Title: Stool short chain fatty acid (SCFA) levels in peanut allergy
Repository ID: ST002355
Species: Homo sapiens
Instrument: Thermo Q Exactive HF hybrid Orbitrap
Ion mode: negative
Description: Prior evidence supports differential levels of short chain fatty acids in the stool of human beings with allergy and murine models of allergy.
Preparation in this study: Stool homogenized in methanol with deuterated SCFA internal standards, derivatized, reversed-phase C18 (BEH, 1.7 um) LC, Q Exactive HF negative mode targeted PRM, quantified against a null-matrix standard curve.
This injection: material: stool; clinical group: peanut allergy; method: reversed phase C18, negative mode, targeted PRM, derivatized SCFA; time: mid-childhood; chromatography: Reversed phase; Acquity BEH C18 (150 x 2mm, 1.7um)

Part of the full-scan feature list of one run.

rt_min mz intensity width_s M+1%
4.49 259.8827 8.7e3 35 -
4.49 174.8284 6.0e3 5 -
4.49 226.0073 6.4e3 2 -
4.49 225.8462 6.1e3 3 -
4.49 200.9979 5.6e3 2 -
4.49 334.8812 5.4e3 5 -
4.50 290.0238 1.1e4 3 -
4.50 278.9954 1.0e4 4 -
4.50 353.8575 8.9e3 9 -
4.50 172.8315 6.6e3 2 -
4.50 301.9349 9.0e3 45 -
4.50 185.0064 6.3e3 6 -
4.51 159.9385 1.1e4 51 -
4.51 243.0184 8.5e3 2 -
4.51 291.0211 8.4e3 4 -
4.51 184.0247 7.8e3 14 -
4.51 308.9168 5.4e3 5 -
4.51 225.0620 6.9e3 9 -
4.51 255.8821 6.9e3 12 -
4.51 446.9069 6.7e3 6 -
4.51 160.9821 6.5e3 4 -
4.51 233.9119 5.4e3 4 -
4.51 223.9022 2.2e4 4 -
4.51 207.9838 1.4e4 17 -
4.51 308.8907 6.7e3 4 -
4.51 234.8723 5.3e3 1 -
4.52 266.0900 1.2e4 4 -
4.52 194.9367 8.0e3 35 -
4.52 228.9030 7.5e3 15 -
4.52 360.0515 1.4e4 5 -
4.52 252.8841 7.8e3 3 -
4.52 209.9293 6.3e3 5 -
4.52 200.9330 5.4e3 3 -
4.53 191.0195 1.1e4 47 -
4.53 372.9047 7.3e3 3 -
4.53 264.9098 6.9e3 7 -
4.53 162.9329 5.5e3 3 -
4.53 163.0395 5.4e3 5 -
4.53 235.8633 2.2e4 4 -
4.53 344.8225 7.2e3 19 -
4.53 267.9534 6.1e3 3 -
4.53 253.8271 6.1e3 8 -
4.53 214.0486 5.9e3 6 -
4.53 160.9155 5.3e3 5 -
4.54 369.9063 7.7e3 13 -
4.54 277.9371 7.0e3 2 -
4.54 161.9350 7.0e3 3 -
4.54 177.9405 7.0e3 10 -
4.54 369.8618 6.9e3 5 -
4.54 188.9072 6.7e3 7 -
4.54 222.9837 5.8e3 2 -
4.54 438.2302 1.0e4 3 -
4.54 319.8882 9.2e3 10 -
4.54 173.9959 8.2e3 33 -
4.54 155.0455 7.1e3 2 -
4.54 227.9015 5.9e3 2 -
4.55 185.0816 6.2e3 6 -
4.55 194.9463 5.8e3 3 -
4.55 362.9417 5.4e3 3 -
4.56 159.1020 6.7e3 4 -
4.56 293.0616 1.9e4 4 -
4.56 182.9769 7.0e3 7 -
4.57 242.8875 7.5e3 6 -
4.57 206.9885 5.3e3 3 -
4.57 256.8899 6.1e3 6 -
4.58 470.2530 2.4e4 3 23
4.58 234.9296 6.7e3 6 -
4.58 416.8476 5.9e3 3 -
4.58 222.8992 5.8e3 4 -
4.58 344.9797 7.3e3 7 -
4.58 252.8841 7.4e3 2 -
4.58 168.9804 5.3e3 3 -
4.59 232.9150 2.7e4 28 -
4.59 199.0471 7.4e3 9 -
4.59 230.9138 6.3e3 6 -
4.59 181.9315 5.5e3 1 -
4.60 206.8430 7.8e3 26 -
4.60 175.9413 7.0e3 10 -
4.60 194.9269 6.9e3 5 -
4.60 233.9123 5.9e3 5 -
4.60 188.9072 5.4e3 1 -
4.60 277.9371 7.7e3 3 -
4.60 285.0008 7.5e3 18 -
4.60 315.8339 7.5e3 8 -
4.60 172.8674 6.4e3 7 -
4.60 272.9253 5.4e3 1 -
4.60 223.9022 2.0e4 3 -
4.60 310.1164 1.3e4 4 -
4.60 202.9288 8.8e3 47 -
4.60 342.8439 6.4e3 6 -
4.61 222.9837 7.7e3 9 -
4.61 273.0174 7.0e3 13 -
4.61 216.9094 6.4e3 5 -
4.61 294.9864 6.2e3 5 -
4.61 215.9049 5.9e3 2 -
4.61 207.8794 5.8e3 4 -
4.61 213.9637 5.2e3 2 -
4.61 341.9062 7.4e3 30 -
4.61 168.9888 6.5e3 2 -
4.61 248.8874 6.2e3 1 -
4.62 324.8828 6.0e3 3 -
4.62 225.0620 5.8e3 5 -
4.62 237.9249 1.3e4 66 -
4.62 157.9306 5.9e3 8 -
4.62 238.8702 5.6e3 4 -
4.63 355.8942 8.3e3 9 -
4.63 222.9158 7.3e3 10 -
4.63 185.0815 6.7e3 11 -
4.64 236.8576 7.3e3 4 -
4.64 199.9361 7.2e3 3 -
4.64 369.8618 6.5e3 5 -
4.64 177.1288 5.5e3 2 -
4.64 273.8850 6.9e3 3 -
4.64 342.8439 6.2e3 4 -
4.64 194.9462 6.0e3 12 -
4.64 185.0274 5.9e3 4 -
4.64 155.0455 5.8e3 6 -
4.65 301.9188 2.2e4 98 -
4.65 200.8898 7.0e3 17 -
4.65 169.0501 6.2e3 3 -
4.65 181.9468 6.0e3 14 -
4.65 186.9336 5.8e3 5 -
4.65 210.9498 5.4e3 2 -
4.65 235.9902 2.5e4 14 -
4.65 339.9088 1.9e4 71 -
4.65 219.9312 1.2e4 37 -
4.65 174.9965 8.4e3 16 -
4.65 172.8315 7.3e3 13 -
4.65 188.9512 6.4e3 6 -
4.65 261.8801 6.2e3 12 -
4.66 353.8569 7.8e3 10 -
4.66 230.9139 6.6e3 2 -
4.66 160.9821 5.9e3 4 -
4.66 188.9072 5.5e3 3 -
4.66 223.9022 2.4e4 49 -
4.66 301.8051 5.3e3 3 -
4.67 161.9023 8.9e3 17 -
4.67 265.8868 6.0e3 3 -
4.67 168.9805 5.9e3 5 -
4.67 255.9187 5.4e3 2 -
4.67 299.0165 5.3e3 2 -
4.67 172.8674 7.5e3 3 -
4.68 315.8339 8.6e3 2 -
4.68 196.0725 6.4e3 8 -
4.68 163.0395 6.0e3 2 -
4.68 359.8534 5.4e3 1 -
4.68 333.9300 5.3e3 5 -
4.68 228.9941 5.2e3 2 -
4.68 247.8851 8.5e3 8 -
4.68 171.0270 7.2e3 26 -
4.68 256.8223 6.6e3 13 -
4.68 160.9148 6.2e3 7 -
4.68 255.9515 5.5e3 2 -
4.68 227.9129 7.0e3 5 -
4.68 187.0972 5.6e3 2 -
4.69 215.9049 7.6e3 4 -
4.69 291.0079 7.3e3 18 -
4.69 199.0471 7.9e3 7 -
4.69 210.9835 5.4e3 2 -
4.70 235.8612 2.5e4 14 -
4.70 399.0023 9.9e3 4 -
4.70 327.8600 8.0e3 21 -
4.70 256.8900 6.2e3 4 -
4.70 242.8875 8.8e3 9 -
4.70 222.9112 6.9e3 10 -
4.70 233.9127 6.5e3 5 -
4.70 210.8341 5.5e3 4 -
4.71 458.0040 1.2e4 3 -
4.71 436.9760 9.2e3 3 -
4.71 237.8977 9.0e3 44 -
4.71 234.9295 6.9e3 3 -
4.71 248.8874 5.8e3 3 -
4.71 273.8850 5.5e3 2 -
4.71 235.0037 5.4e3 5 -
4.71 181.1540 2.5e4 4 -
4.71 433.8723 1.2e4 15 -
4.71 460.0012 1.1e4 3 -
4.71 287.9132 7.4e3 6 -
4.71 249.9642 7.4e3 32 -
4.71 298.9407 7.3e3 6 -
4.71 492.9758 6.0e3 2 -
4.72 355.8561 7.1e3 2 -
4.72 230.9138 5.9e3 3 -
4.72 191.9307 5.7e3 4 -
4.72 191.8674 5.7e3 7 -
4.72 256.9554 5.4e3 2 -
4.72 251.0789 9.3e3 5 -
4.72 345.8649 8.2e3 74 -
4.72 319.8882 5.6e3 3 -
4.72 320.8648 5.4e3 8 -
4.73 253.8197 7.1e3 5 -
4.73 255.8580 6.4e3 4 -
4.73 184.0248 5.4e3 2 -
4.74 369.9064 6.8e3 15 -
4.74 239.1231 2.2e4 1 -
4.74 315.8338 8.6e3 3 -
4.74 427.1481 7.2e3 2 -
4.74 163.0394 6.4e3 6 -
4.75 159.0656 1.1e4 67 -
4.75 252.9968 6.3e3 4 -
4.75 188.9073 5.5e3 3 -
4.75 231.8634 7.7e3 20 -
4.75 369.8618 5.6e3 3 -
4.75 368.8904 5.4e3 5 -
4.75 211.9924 6.8e3 11 -
4.75 169.0501 6.4e3 9 -
4.75 167.0205 5.5e3 3 -
4.75 161.9350 5.5e3 2 -
4.76 157.9306 5.4e3 8 -
4.76 154.0139 7.8e3 3 -
4.76 247.8850 6.3e3 3 -
4.76 188.9513 5.7e3 10 -
4.76 370.8871 5.6e3 1 -
4.77 235.9904 2.3e4 23 -
4.77 207.9841 1.2e4 24 -
4.77 397.8267 6.7e3 5 -
4.77 285.9273 5.8e3 4 -
4.77 308.9986 5.9e3 13 -
4.78 176.9516 9.5e3 100 -
4.78 344.0565 6.4e3 3 -
4.78 191.9298 6.0e3 5 -
4.78 210.9403 5.8e3 2 -
4.78 236.8577 5.5e3 4 -
4.78 202.9972 5.4e3 4 -
4.79 174.8285 7.2e3 15 -
4.79 209.9293 5.9e3 23 -
4.79 234.9295 5.8e3 2 -
4.79 227.9015 5.8e3 4 -
4.79 199.0470 7.4e3 3 -
4.79 239.1291 5.6e3 3 -
4.79 342.8439 5.4e3 2 -
4.80 173.9441 8.0e3 49 -
4.80 363.8702 8.4e3 23 -
4.80 287.0890 7.6e3 11 -
4.80 186.8923 5.8e3 5 -
4.81 166.9262 6.5e3 6 -
4.81 191.9308 7.1e3 13 -
4.81 197.0429 6.6e3 40 -
4.81 174.8283 6.0e3 2 -
4.82 268.0581 1.6e4 4 -
4.82 222.8992 6.7e3 12 -
4.82 202.9182 6.2e3 2 -
4.82 309.0847 2.7e4 3 -
4.82 224.0677 1.8e4 4 -
4.82 184.0248 6.4e3 6 -
4.82 198.8946 6.2e3 2 -
4.82 154.0139 5.7e3 3 -
4.83 218.8673 5.7e3 9 -
4.83 333.9302 5.5e3 5 -
4.84 233.8564 8.6e3 28 -
4.84 172.8315 6.2e3 21 -
4.84 240.9030 5.9e3 9 -
4.84 175.9413 6.5e3 14 -
4.84 187.0384 5.3e3 9 -
4.85 206.9885 7.8e3 20 -
4.85 199.9361 6.5e3 12 -
4.85 219.0086 5.9e3 1 -
4.85 246.9366 5.8e3 4 -
4.85 411.8556 5.6e3 3 -
4.85 351.9014 5.5e3 2 -
4.85 315.1107 9.9e3 3 -
4.85 320.9043 7.5e3 52 -
4.85 362.9418 7.1e3 34 -
4.85 262.8928 6.2e3 3 -
4.86 344.8226 7.1e3 16 -
4.86 252.8837 6.2e3 8 -
4.86 234.9295 6.4e3 8 -
4.86 169.0501 5.8e3 4 -
4.86 492.8067 5.6e3 4 -
4.87 211.9182 7.2e3 23 -
4.87 222.9157 6.6e3 23 -
4.87 174.8284 6.3e3 4 -
4.87 172.8674 5.9e3 9 -
4.87 172.9574 5.8e3 2 -
4.87 393.8503 5.3e3 6 -
4.87 203.8794 5.3e3 16 -
4.87 296.0893 2.3e4 3 -
4.87 253.8271 6.8e3 17 -
4.88 323.9012 6.7e3 13 -
4.88 161.9023 6.4e3 19 -
4.88 355.8943 6.1e3 3 -
4.88 377.8583 5.3e3 4 -
4.88 196.0725 5.3e3 6 -
4.89 222.9836 9.3e3 8 -
4.89 227.9129 7.8e3 24 -
4.89 265.8869 7.7e3 27 -
4.89 222.9111 7.1e3 6 -
4.89 186.8924 6.7e3 2 -
4.89 174.8284 6.4e3 3 -
4.89 239.1291 6.3e3 2 -
4.89 202.9182 6.0e3 2 -
4.89 320.8649 5.7e3 9 -
4.89 191.9316 5.5e3 1 -
4.90 315.8338 6.8e3 7 -
4.90 187.0972 6.3e3 5 -
4.90 240.9031 5.9e3 2 -
4.90 233.9124 5.8e3 7 -
4.90 377.8678 5.3e3 3 -
4.90 167.0205 5.5e3 8 -
4.91 429.8605 8.3e3 19 -
4.91 263.8559 7.0e3 14 -
4.91 239.0148 6.7e3 3 -
4.91 188.9072 5.7e3 3 -
4.91 256.8223 5.6e3 6 -
4.91 299.8282 5.3e3 2 -
4.92 210.9403 6.5e3 7 -
4.92 353.8570 8.0e3 14 -
4.92 167.0555 5.7e3 5 -
4.92 370.8872 5.5e3 2 -
4.92 255.8821 5.5e3 10 -
4.93 256.9555 6.5e3 6 -
4.93 359.8533 6.2e3 8 -
4.93 200.8898 5.9e3 16 -
4.93 319.8881 5.5e3 9 -
4.94 269.9264 9.3e3 60 -
4.94 216.9189 6.7e3 8 -
4.94 221.0043 5.3e3 3 -
4.95 181.9468 5.5e3 12 -
4.95 392.8472 7.1e3 24 -
4.95 218.9343 5.6e3 10 -
4.95 369.9064 5.6e3 16 -
4.96 298.9407 7.8e3 23 -
4.96 327.8599 7.3e3 19 -
4.96 186.8923 6.3e3 3 -
4.96 200.9979 5.4e3 4 -
4.96 317.8310 5.5e3 3 -
4.96 259.8826 5.8e3 2 -
4.96 239.0148 5.6e3 2 -
4.97 255.9515 6.1e3 8 -
4.97 186.1132 9.5e3 3 -
4.97 197.9399 9.2e3 46 -
4.97 348.8599 7.0e3 15 -
4.97 344.9798 5.7e3 10 -
4.97 219.0086 5.6e3 9 -
4.97 289.8909 5.3e3 2 -
4.98 254.9901 6.3e3 7 -
4.98 252.8837 5.2e3 3 -
4.98 429.8605 6.2e3 7 -
4.98 369.8617 6.1e3 8 -
4.98 202.9183 5.3e3 2 -
4.99 255.8821 5.2e3 10 -
4.99 237.9077 7.0e3 11 -
4.99 169.0501 6.6e3 12 -
4.99 159.8862 6.0e3 8 -
4.99 214.0485 5.3e3 4 -
5.00 291.0079 6.6e3 16 -
5.00 227.9015 5.7e3 3 -
5.00 333.9385 5.5e3 3 -
5.01 166.9262 6.6e3 11 -
5.01 329.9378 5.5e3 7 -
5.01 160.9821 5.4e3 3 -
5.01 273.0174 6.3e3 19 -
5.01 287.0890 5.4e3 7 -
5.02 235.8635 1.5e4 3 -
5.02 416.8477 5.9e3 2 -
5.02 175.8255 5.6e3 3 -
5.02 187.0384 5.4e3 4 -
5.02 370.8870 5.2e3 2 -
5.02 386.1215 8.8e3 3 -
5.02 222.8993 6.3e3 13 -
5.02 235.9625 6.0e3 9 -
5.02 239.1290 5.4e3 3 -
5.03 211.9924 8.4e3 15 -
5.03 229.1447 7.3e3 2 -
5.03 350.0768 6.9e3 3 -
5.03 222.9062 6.4e3 18 -
5.03 253.8271 6.2e3 6 -
5.03 357.8581 5.9e3 7 -
5.03 177.9405 5.3e3 4 -
5.03 218.9343 5.3e3 2 -
5.04 255.9514 5.4e3 4 -
5.04 174.8285 5.9e3 9 -
5.04 200.9330 5.6e3 8 -
5.04 181.9315 5.4e3 5 -
5.04 272.9253 5.3e3 6 -
5.04 174.9965 8.0e3 25 -
5.04 171.0269 6.4e3 5 -
5.04 259.8827 6.3e3 6 -
5.04 209.9293 5.7e3 3 -
5.04 351.9013 5.4e3 13 -
5.05 206.0570 7.2e3 5 -
5.05 168.9805 7.0e3 25 -
5.05 240.8710 6.9e3 53 -
5.05 173.9959 6.4e3 6 -
5.05 256.8223 6.1e3 6 -
5.05 167.0555 5.2e3 2 -
5.05 247.8851 5.7e3 6 -
5.06 213.1041 5.8e3 6 -
5.06 330.0408 1.1e4 3 -
5.06 266.9244 7.2e3 10 -
5.06 231.8634 6.9e3 7 -
5.06 368.8904 6.7e3 26 -
5.06 299.8281 6.2e3 6 -
5.06 214.0486 5.8e3 9 -
5.06 185.0816 5.7e3 14 -
5.07 353.8575 6.6e3 7 -
5.07 227.9015 6.0e3 2 -
5.07 194.9368 5.9e3 2 -
5.08 427.1479 1.4e4 3 -
5.08 218.8690 5.4e3 1 -
